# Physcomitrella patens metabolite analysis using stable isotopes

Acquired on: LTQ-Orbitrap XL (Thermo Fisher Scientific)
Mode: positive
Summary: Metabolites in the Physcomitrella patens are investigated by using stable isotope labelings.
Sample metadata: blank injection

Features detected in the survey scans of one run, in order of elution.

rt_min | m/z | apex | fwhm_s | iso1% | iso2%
41.45 | 343.248 | 3.8e3 | 10 | - | -
41.49 | 400.269 | 8.7e3 | 618 | - | -
41.49 | 257.138 | 7.6e3 | 357 | - | -
41.49 | 327.217 | 6.9e3 | 677 | - | -
41.49 | 353.233 | 5.5e3 | 348 | - | -
41.49 | 460.363 | 4.9e3 | 33 | - | -
41.49 | 676.390 | 4.4e3 | 69 | - | -
41.49 | 184.003 | 3.9e3 | 21 | - | -
41.49 | 255.123 | 3.8e3 | 18 | - | -
41.49 | 371.156 | 3.8e3 | 26 | - | -
41.49 | 188.627 | 3.5e3 | 13 | - | -
41.49 | 706.401 | 3.5e3 | 24 | - | -
41.53 | 271.190 | 7.4e3 | 57 | - | -
41.53 | 361.277 | 7.4e3 | 518 | - | -
41.53 | 448.327 | 7.1e3 | 493 | - | -
41.53 | 299.185 | 5.7e3 | 564 | - | -
41.53 | 646.416 | 5.3e3 | 45 | - | -
41.53 | 461.330 | 4.6e3 | 79 | - | -
41.53 | 284.186 | 4.2e3 | 11 | - | -
41.53 | 286.238 | 3.9e3 | 41 | - | -
41.53 | 253.216 | 3.9e3 | 64 | - | -
41.53 | 528.317 | 3.5e3 | 16 | - | -
41.58 | 267.232 | 1.2e4 | 32 | - | -
41.58 | 432.332 | 1.0e4 | 211 | - | -
41.58 | 330.300 | 8.2e3 | 16 | - | -
41.58 | 442.280 | 5.9e3 | 523 | - | -
41.58 | 285.242 | 4.8e3 | 24 | - | -
41.62 | 297.206 | 6.2e3 | 272 | - | -
41.62 | 516.281 | 5.1e3 | 79 | - | -
41.67 | 386.327 | 5.0e3 | 80 | - | -
41.67 | 113.060 | 4.7e3 | 70 | - | -
41.71 | 472.250 | 8.9e3 | 356 | - | -
41.71 | 650.375 | 7.0e3 | 307 | - | -
41.71 | 476.358 | 6.7e3 | 394 | - | -
41.71 | 174.953 | 6.4e3 | 34 | - | -
41.71 | 171.138 | 4.8e3 | 31 | - | -
41.71 | 704.422 | 4.7e3 | 49 | - | -
41.71 | 122.964 | 4.6e3 | 13 | - | -
41.71 | 622.343 | 4.5e3 | 32 | - | -
41.71 | 556.348 | 4.2e3 | 34 | - | -
41.76 | 325.201 | 8.7e3 | 713 | - | -
41.76 | 137.132 | 4.8e3 | 13 | - | -
41.76 | 524.307 | 4.8e3 | 72 | - | -
41.76 | 421.263 | 4.7e3 | 51 | - | -
41.76 | 371.243 | 4.6e3 | 35 | - | -
41.76 | 610.380 | 4.0e3 | 24 | - | -
41.80 | 470.311 | 5.9e3 | 104 | - | -
41.80 | 514.301 | 5.9e3 | 72 | - | -
41.80 | 584.204 | 5.1e3 | 24 | - | -
41.80 | 200.972 | 4.9e3 | 76 | - | -
41.80 | 678.406 | 4.9e3 | 115 | - | -
41.80 | 342.228 | 4.5e3 | 76 | - | -
41.80 | 506.369 | 4.4e3 | 37 | - | -
41.80 | 154.159 | 4.1e3 | 37 | - | -
41.80 | 363.293 | 3.9e3 | 29 | - | -
41.84 | 486.306 | 9.5e3 | 753 | - | -
41.84 | 534.364 | 8.1e3 | 505 | - | -
41.84 | 594.385 | 7.3e3 | 367 | - | -
41.84 | 385.222 | 6.6e3 | 102 | - | -
41.84 | 662.411 | 6.5e3 | 265 | - | -
41.84 | 327.180 | 6.5e3 | 488 | - | -
41.84 | 505.320 | 6.4e3 | 382 | - | -
41.84 | 472.363 | 5.5e3 | 103 | - | -
41.84 | 489.257 | 5.4e3 | 320 | - | -
41.84 | 512.273 | 5.4e3 | 74 | - | -
41.84 | 399.238 | 5.0e3 | 133 | - | -
41.84 | 302.233 | 4.8e3 | 61 | - | -
41.84 | 188.634 | 4.4e3 | 61 | - | -
41.84 | 542.333 | 4.4e3 | 55 | - | -
41.84 | 188.623 | 3.7e3 | 16 | - | -
41.89 | 444.296 | 1.3e4 | 789 | - | -
41.89 | 416.301 | 1.1e4 | 730 | - | -
41.89 | 198.356 | 7.3e3 | 76 | - | -
41.89 | 418.316 | 6.9e3 | 338 | - | -
41.89 | 706.437 | 6.2e3 | 85 | - | -
41.89 | 676.390 | 5.8e3 | 35 | - | -
41.89 | 678.442 | 5.7e3 | 192 | - | -
41.89 | 369.264 | 5.5e3 | 24 | - | -
41.89 | 224.067 | 5.2e3 | 47 | - | -
41.89 | 674.411 | 5.0e3 | 35 | - | -
41.89 | 476.249 | 4.4e3 | 69 | - | -
41.89 | 522.364 | 4.3e3 | 27 | - | -
41.89 | 415.233 | 4.1e3 | 39 | - | -
41.89 | 600.375 | 4.1e3 | 45 | - | -
41.93 | 472.327 | 1.1e4 | 580 | - | -
41.93 | 602.354 | 7.2e3 | 319 | - | -
41.93 | 253.143 | 6.8e3 | 865 | - | -
41.93 | 179.107 | 5.6e3 | 665 | - | -
41.93 | 315.253 | 5.5e3 | 24 | - | -
41.93 | 507.336 | 5.5e3 | 554 | - | -
41.93 | 461.294 | 5.2e3 | 45 | - | -
41.93 | 442.317 | 5.0e3 | 24 | - | -
41.93 | 508.275 | 5.0e3 | 37 | - | -
41.93 | 523.331 | 5.0e3 | 27 | - | -
41.93 | 464.249 | 4.6e3 | 77 | - | -
41.93 | 542.369 | 4.1e3 | 21 | - | -
41.98 | 167.055 | 8.1e3 | 546 | - | -
41.98 | 502.374 | 6.0e3 | 84 | - | -
41.98 | 353.341 | 5.7e3 | 43 | - | -
41.98 | 376.197 | 5.0e3 | 45 | - | -
41.98 | 636.359 | 4.8e3 | 109 | - | -
41.98 | 478.338 | 4.6e3 | 19 | - | -
41.98 | 300.217 | 4.2e3 | 45 | - | -
41.98 | 188.625 | 4.0e3 | 67 | - | -
42.02 | 534.291 | 6.6e3 | 741 | - | -
42.02 | 560.307 | 4.9e3 | 93 | - | -
42.02 | 456.296 | 4.9e3 | 40 | - | -
42.02 | 323.240 | 4.2e3 | 24 | - | -
42.07 | 313.201 | 8.1e3 | 634 | - | -
42.07 | 652.390 | 5.8e3 | 291 | - | -
42.07 | 419.315 | 4.9e3 | 19 | - | -
42.07 | 460.363 | 3.9e3 | 13 | - | -
42.11 | 181.122 | 9.2e3 | 1106 | - | -
42.11 | 139.075 | 8.2e3 | 551 | - | -
42.11 | 197.154 | 5.4e3 | 24 | - | -
42.11 | 174.953 | 4.0e3 | 37 | - | -
42.15 | 404.319 | 1.0e4 | 137 | - | -
42.15 | 659.222 | 7.1e3 | 112 | - | -
42.15 | 403.233 | 6.0e3 | 168 | - | -
42.15 | 447.117 | 5.9e3 | 197 | - | -
42.15 | 265.216 | 5.8e3 | 29 | - | -
42.15 | 694.437 | 5.2e3 | 102 | - | -
42.15 | 638.411 | 4.1e3 | 19 | - | -
42.20 | 288.217 | 4.7e3 | 16 | - | -
42.20 | 519.336 | 4.5e3 | 43 | - | -
42.24 | 143.107 | 5.7e3 | 110 | - | -
42.24 | 435.278 | 3.7e3 | 35 | - | -
42.29 | 297.206 | 5.3e3 | 27 | - | -
42.29 | 477.289 | 4.2e3 | 32 | - | -
42.29 | 722.432 | 3.8e3 | 43 | - | -
42.33 | 217.180 | 1.1e4 | 16 | - | -
42.33 | 199.169 | 1.0e4 | 16 | - | -
42.33 | 461.275 | 6.2e3 | 98 | - | -
42.33 | 347.298 | 5.8e3 | 67 | - | -
42.33 | 481.156 | 5.3e3 | 56 | - | -
42.38 | 272.258 | 6.3e3 | 13 | - | -
42.38 | 318.264 | 5.3e3 | 35 | - | -
42.38 | 708.417 | 5.2e3 | 109 | - | -
42.38 | 586.359 | 4.2e3 | 56 | - | -
42.42 | 346.295 | 9.3e3 | 59 | - | -
42.42 | 198.358 | 7.6e3 | 61 | - | -
42.42 | 293.211 | 7.2e3 | 481 | - | -
42.42 | 755.536 | 6.6e3 | 320 | - | -
42.42 | 283.227 | 6.5e3 | 224 | - | -
42.42 | 255.123 | 6.0e3 | 21 | - | -
42.42 | 245.138 | 4.5e3 | 48 | - | -
42.47 | 311.222 | 1.1e4 | 527 | - | -
42.47 | 402.321 | 9.5e3 | 402 | - | -
42.47 | 315.180 | 6.4e3 | 53 | - | -
42.47 | 343.212 | 6.4e3 | 501 | - | -
42.47 | 456.332 | 5.9e3 | 21 | - | -
42.47 | 314.269 | 5.9e3 | 120 | - | -
42.47 | 195.993 | 5.6e3 | 99 | - | -
42.47 | 267.196 | 5.6e3 | 16 | - | -
42.47 | 622.416 | 5.2e3 | 192 | - | -
42.47 | 542.369 | 4.7e3 | 21 | - | -
42.47 | 535.331 | 4.4e3 | 27 | - | -
42.47 | 287.149 | 4.2e3 | 29 | - | -
42.47 | 376.197 | 4.2e3 | 11 | - | -
42.47 | 188.630 | 3.8e3 | 77 | - | -
42.51 | 346.285 | 8.0e3 | 392 | - | -
42.51 | 366.249 | 5.0e3 | 40 | - | -
42.51 | 286.201 | 4.7e3 | 40 | - | -
42.51 | 201.008 | 4.0e3 | 27 | - | -
42.55 | 613.165 | 1.0e4 | 109 | - | -
42.55 | 295.267 | 5.3e3 | 35 | - | -
42.55 | 606.421 | 5.2e3 | 59 | - | -
42.55 | 443.264 | 5.2e3 | 32 | - | -
42.55 | 666.406 | 4.3e3 | 11 | - | -
42.55 | 564.302 | 3.9e3 | 29 | - | -
42.55 | 634.343 | 3.6e3 | 21 | - | -
42.55 | 402.212 | 3.5e3 | 19 | - | -
42.60 | 642.210 | 1.0e4 | 104 | - | -
42.60 | 542.333 | 5.5e3 | 83 | - | -
42.60 | 427.269 | 4.9e3 | 48 | - | -
42.60 | 519.316 | 4.4e3 | 13 | - | -
42.64 | 289.165 | 4.3e3 | 40 | - | -
42.64 | 522.364 | 4.2e3 | 16 | - | -
42.69 | 281.051 | 6.5e3 | 27 | - | -
42.73 | 612.168 | 1.3e4 | 115 | - | -
42.73 | 594.157 | 1.0e4 | 99 | - | -
42.73 | 253.216 | 8.3e3 | 27 | - | -
42.73 | 345.191 | 6.5e3 | 115 | - | -
42.73 | 226.155 | 5.9e3 | 80 | - | -
42.73 | 287.185 | 4.3e3 | 13 | - | -
42.78 | 631.191 | 1.3e4 | 109 | - | -
42.78 | 382.316 | 1.2e4 | 21 | - | -
42.78 | 271.227 | 1.1e4 | 27 | - | -
42.78 | 410.348 | 8.4e3 | 24 | - | -
42.78 | 365.290 | 8.1e3 | 19 | - | -
42.78 | 835.534 | 7.6e3 | 498 | - | -
42.78 | 600.374 | 6.2e3 | 93 | - | -
42.78 | 329.268 | 4.9e3 | 24 | - | -
42.78 | 185.117 | 4.2e3 | 40 | - | -
42.78 | 367.248 | 4.2e3 | 29 | - | -
42.82 | 376.288 | 8.0e3 | 205 | - | -
42.82 | 408.223 | 3.9e3 | 29 | - | -
42.87 | 170.096 | 1.3e4 | 327 | - | -
42.87 | 446.119 | 8.3e3 | 308 | - | -
42.91 | 227.128 | 1.1e4 | 1013 | - | -
42.91 | 353.341 | 5.9e3 | 56 | - | -
42.91 | 704.422 | 5.4e3 | 56 | - | -
42.91 | 302.233 | 5.1e3 | 35 | - | -
42.91 | 630.203 | 4.9e3 | 16 | - | -
42.91 | 328.248 | 4.9e3 | 24 | - | -
42.91 | 446.239 | 4.7e3 | 193 | - | -
42.91 | 500.286 | 4.7e3 | 27 | - | -
42.91 | 323.240 | 4.6e3 | 19 | - | -
42.91 | 676.391 | 3.8e3 | 21 | - | -
42.96 | 618.385 | 1.1e4 | 397 | - | -
42.96 | 595.154 | 9.0e3 | 117 | - | -
42.96 | 428.301 | 8.4e3 | 617 | - | -
42.96 | 267.159 | 7.7e3 | 855 | - | -
42.96 | 461.294 | 6.4e3 | 72 | - | -
42.96 | 283.190 | 5.9e3 | 48 | - | -
42.96 | 460.363 | 4.4e3 | 56 | - | -
42.96 | 197.154 | 4.4e3 | 32 | - | -
42.96 | 718.437 | 4.3e3 | 24 | - | -
42.96 | 528.317 | 4.1e3 | 37 | - | -
42.96 | 600.411 | 3.5e3 | 13 | - | -
43.00 | 154.159 | 4.5e3 | 43 | - | -
43.00 | 139.112 | 3.9e3 | 19 | - | -
43.04 | 288.217 | 6.4e3 | 51 | - | -
43.04 | 405.322 | 5.2e3 | 77 | - | -
43.04 | 188.626 | 4.0e3 | 27 | - | -
43.09 | 158.154 | 1.1e4 | 40 | - | -
43.09 | 383.243 | 5.6e3 | 43 | - | -
43.09 | 285.221 | 5.2e3 | 45 | - | -
43.09 | 610.380 | 4.4e3 | 19 | - | -
43.13 | 500.322 | 8.5e3 | 332 | - | -
43.13 | 370.295 | 7.4e3 | 59 | - | -
43.13 | 325.237 | 6.2e3 | 35 | - | -
43.13 | 239.128 | 6.1e3 | 209 | - | -
43.13 | 576.411 | 4.3e3 | 21 | - | -
43.18 | 384.311 | 8.4e3 | 59 | - | -
43.18 | 139.988 | 4.7e3 | 48 | - | -
43.18 | 666.406 | 3.5e3 | 21 | - | -
43.22 | 574.322 | 6.7e3 | 434 | - | -
43.22 | 520.138 | 5.5e3 | 80 | - | -
43.22 | 732.453 | 4.7e3 | 24 | - | -
43.22 | 484.327 | 4.7e3 | 27 | - | -
43.31 | 328.285 | 1.1e4 | 37 | - | -
43.31 | 250.209 | 5.0e3 | 43 | - | -
43.31 | 575.503 | 4.5e3 | 61 | - | -
43.36 | 445.280 | 7.4e3 | 131 | - | -
43.36 | 449.294 | 6.0e3 | 125 | - | -
43.36 | 255.232 | 4.9e3 | 48 | - | -
43.36 | 272.186 | 4.3e3 | 27 | - | -
43.36 | 734.433 | 3.9e3 | 16 | - | -
43.40 | 294.228 | 1.0e4 | 19 | - | -
43.40 | 277.201 | 8.7e3 | 16 | - | -
43.40 | 322.259 | 7.8e3 | 19 | - | -
43.40 | 584.204 | 4.9e3 | 91 | - | -
43.45 | 209.154 | 5.8e3 | 13 | - | -
43.45 | 447.278 | 5.0e3 | 27 | - | -
43.45 | 201.976 | 4.3e3 | 64 | - | -
43.49 | 694.437 | 3.9e3 | 29 | - | -
43.53 | 443.264 | 5.8e3 | 32 | - | -
43.53 | 706.401 | 4.7e3 | 19 | - | -
43.53 | 624.359 | 4.3e3 | 35 | - | -
43.53 | 667.177 | 4.0e3 | 19 | - | -
43.58 | 157.086 | 1.1e4 | 280 | - | -
43.58 | 564.302 | 6.4e3 | 48 | - | -
43.58 | 237.149 | 6.3e3 | 107 | - | -
43.58 | 468.281 | 5.7e3 | 37 | - | -
43.58 | 530.296 | 5.5e3 | 537 | - | -
43.58 | 456.332 | 5.1e3 | 61 | - | -
43.58 | 386.326 | 4.9e3 | 27 | - | -
43.58 | 644.401 | 4.9e3 | 75 | - | -
43.58 | 507.336 | 4.5e3 | 45 | - | -
43.58 | 556.348 | 4.5e3 | 43 | - | -
43.58 | 720.417 | 4.4e3 | 21 | - | -
43.58 | 664.427 | 4.2e3 | 35 | - | -
43.58 | 188.634 | 3.9e3 | 27 | - | -
43.62 | 458.311 | 1.1e4 | 783 | - | -
43.62 | 387.238 | 6.9e3 | 340 | - | -
43.62 | 373.241 | 4.9e3 | 64 | - | -
43.62 | 289.165 | 4.8e3 | 19 | - | -
43.62 | 299.185 | 4.7e3 | 139 | - | -
43.67 | 280.263 | 7.4e3 | 11 | - | -
43.67 | 690.406 | 5.6e3 | 300 | - | -
43.67 | 369.264 | 4.8e3 | 93 | - | -
43.67 | 625.577 | 4.0e3 | 32 | - | -
43.67 | 188.616 | 3.5e3 | 24 | - | -
43.71 | 328.212 | 6.7e3 | 53 | - | -
43.71 | 632.437 | 5.4e3 | 32 | - | -
43.71 | 836.537 | 4.6e3 | 43 | - | -
43.76 | 295.190 | 1.1e4 | 120 | - | -
43.76 | 704.422 | 7.1e3 | 24 | - | -
43.76 | 427.269 | 5.9e3 | 85 | - | -
43.76 | 456.296 | 5.8e3 | 93 | - | -
43.76 | 371.156 | 5.8e3 | 69 | - | -
43.76 | 476.249 | 5.7e3 | 43 | - | -
43.76 | 324.202 | 5.6e3 | 43 | - | -
43.76 | 736.448 | 5.4e3 | 13 | - | -
43.76 | 383.243 | 4.8e3 | 43 | - | -
43.76 | 342.228 | 4.3e3 | 19 | - | -
43.76 | 283.190 | 4.2e3 | 45 | - | -
43.76 | 722.432 | 4.2e3 | 19 | - | -
43.80 | 167.034 | 9.7e3 | 11 | - | -
43.80 | 674.411 | 6.3e3 | 205 | - | -
43.80 | 560.307 | 5.3e3 | 32 | - | -
43.85 | 383.279 | 5.8e3 | 32 | - | -
43.85 | 399.238 | 5.3e3 | 13 | - | -
43.89 | 481.156 | 6.6e3 | 80 | - | -
43.89 | 708.416 | 5.3e3 | 72 | - | -
43.89 | 149.023 | 5.1e3 | 19 | - | -
43.89 | 638.375 | 4.7e3 | 27 | - | -
43.89 | 482.154 | 4.6e3 | 19 | - | -
43.89 | 514.301 | 4.6e3 | 24 | - | -
43.98 | 692.422 | 7.3e3 | 377 | - | -
43.98 | 197.154 | 5.7e3 | 53 | - | -
43.98 | 414.249 | 5.5e3 | 48 | - | -
44.02 | 620.400 | 1.1e4 | 436 | - | -
44.02 | 578.390 | 1.1e4 | 35 | - | -
44.02 | 572.343 | 8.3e3 | 53 | - | -
44.02 | 578.317 | 7.7e3 | 268 | - | -
44.02 | 405.268 | 6.8e3 | 56 | - | -
44.02 | 583.206 | 6.5e3 | 558 | - | -
44.02 | 391.252 | 6.0e3 | 26 | - | -
44.02 | 662.375 | 5.9e3 | 278 | - | -
44.02 | 492.353 | 5.8e3 | 80 | - | -
44.02 | 622.416 | 5.4e3 | 59 | - | -
44.02 | 297.170 | 5.2e3 | 109 | - | -
44.02 | 470.312 | 5.2e3 | 61 | - | -
44.02 | 658.416 | 4.9e3 | 32 | - | -
44.02 | 477.289 | 4.9e3 | 16 | - | -
44.02 | 289.165 | 4.7e3 | 56 | - | -
44.02 | 265.253 | 3.9e3 | 29 | - | -
44.07 | 353.145 | 6.7e3 | 341 | - | -
44.07 | 400.233 | 5.2e3 | 208 | - | -
44.07 | 285.206 | 5.2e3 | 160 | - | -
44.07 | 762.463 | 4.9e3 | 37 | - | -
44.07 | 269.248 | 4.8e3 | 45 | - | -
44.07 | 336.238 | 4.0e3 | 24 | - | -
44.11 | 141.091 | 1.0e4 | 948 | - | -
44.11 | 419.315 | 6.2e3 | 85 | - | -
44.11 | 198.354 | 6.0e3 | 37 | - | -
44.11 | 554.317 | 4.1e3 | 43 | - | -
44.16 | 280.264 | 1.4e4 | 19 | - | -
44.16 | 586.359 | 7.1e3 | 359 | - | -
44.16 | 343.212 | 5.7e3 | 45 | - | -
44.16 | 385.222 | 5.6e3 | 208 | - | -
44.16 | 746.469 | 5.3e3 | 24 | - | -
44.16 | 442.280 | 5.3e3 | 144 | - | -
44.16 | 734.432 | 5.0e3 | 45 | - | -
44.16 | 732.453 | 4.9e3 | 35 | - | -
44.20 | 198.356 | 1.0e4 | 223 | - | -
44.20 | 694.438 | 7.5e3 | 43 | - | -
44.20 | 604.333 | 7.2e3 | 444 | - | -
44.20 | 538.359 | 6.4e3 | 24 | - | -
44.20 | 720.417 | 6.3e3 | 29 | - | -
44.20 | 188.630 | 5.8e3 | 56 | - | -
44.20 | 479.305 | 5.7e3 | 26 | - | -
44.20 | 720.453 | 5.6e3 | 24 | - | -
44.20 | 442.353 | 5.5e3 | 16 | - | -
44.20 | 417.248 | 5.2e3 | 24 | - | -
44.20 | 188.621 | 4.8e3 | 45 | - | -
44.20 | 403.233 | 4.7e3 | 43 | - | -
44.29 | 653.536 | 5.3e3 | 85 | - | -
44.29 | 385.258 | 4.9e3 | 35 | - | -
44.29 | 664.427 | 4.0e3 | 24 | - | -
44.33 | 625.577 | 6.1e3 | 40 | - | -
44.33 | 563.362 | 4.7e3 | 24 | - | -
44.33 | 582.348 | 4.6e3 | 27 | - | -
44.33 | 139.112 | 4.3e3 | 48 | - | -
44.33 | 382.244 | 4.0e3 | 24 | - | -
44.38 | 410.238 | 6.5e3 | 61 | - | -
44.38 | 662.447 | 6.0e3 | 187 | - | -
44.38 | 618.349 | 5.9e3 | 155 | - | -
44.38 | 574.432 | 5.7e3 | 13 | - | -
44.38 | 538.148 | 5.3e3 | 91 | - | -
44.38 | 462.343 | 4.9e3 | 24 | - | -
44.38 | 369.264 | 4.7e3 | 29 | - | -
44.38 | 432.223 | 4.0e3 | 21 | - | -
44.42 | 255.232 | 1.1e4 | 93 | - | -
44.47 | 660.395 | 7.2e3 | 174 | - | -
44.47 | 518.405 | 6.0e3 | 53 | - | -
44.47 | 676.390 | 5.5e3 | 91 | - | -
44.47 | 503.322 | 5.4e3 | 27 | - | -
44.47 | 622.416 | 5.1e3 | 21 | - | -
44.47 | 614.426 | 4.7e3 | 29 | - | -
44.47 | 500.286 | 4.4e3 | 37 | - | -
44.47 | 299.185 | 4.0e3 | 19 | - | -
44.47 | 200.972 | 3.8e3 | 19 | - | -
44.56 | 340.285 | 6.3e3 | 21 | - | -
44.56 | 542.333 | 5.7e3 | 27 | - | -
44.56 | 690.406 | 5.6e3 | 43 | - | -
44.56 | 314.269 | 5.2e3 | 61 | - | -
44.60 | 666.406 | 4.4e3 | 32 | - | -
44.65 | 447.099 | 5.8e3 | 21 | - | -
44.65 | 445.280 | 4.3e3 | 35 | - | -
44.69 | 560.379 | 1.3e4 | 392 | - | -
44.69 | 638.375 | 5.4e3 | 43 | - | -
44.69 | 239.128 | 4.9e3 | 32 | - | -
44.69 | 477.289 | 4.8e3 | 13 | - | -
44.69 | 570.400 | 4.2e3 | 27 | - | -
44.74 | 704.422 | 5.4e3 | 40 | - | -
44.74 | 357.191 | 4.7e3 | 30 | - | -
44.74 | 616.442 | 4.6e3 | 19 | - | -
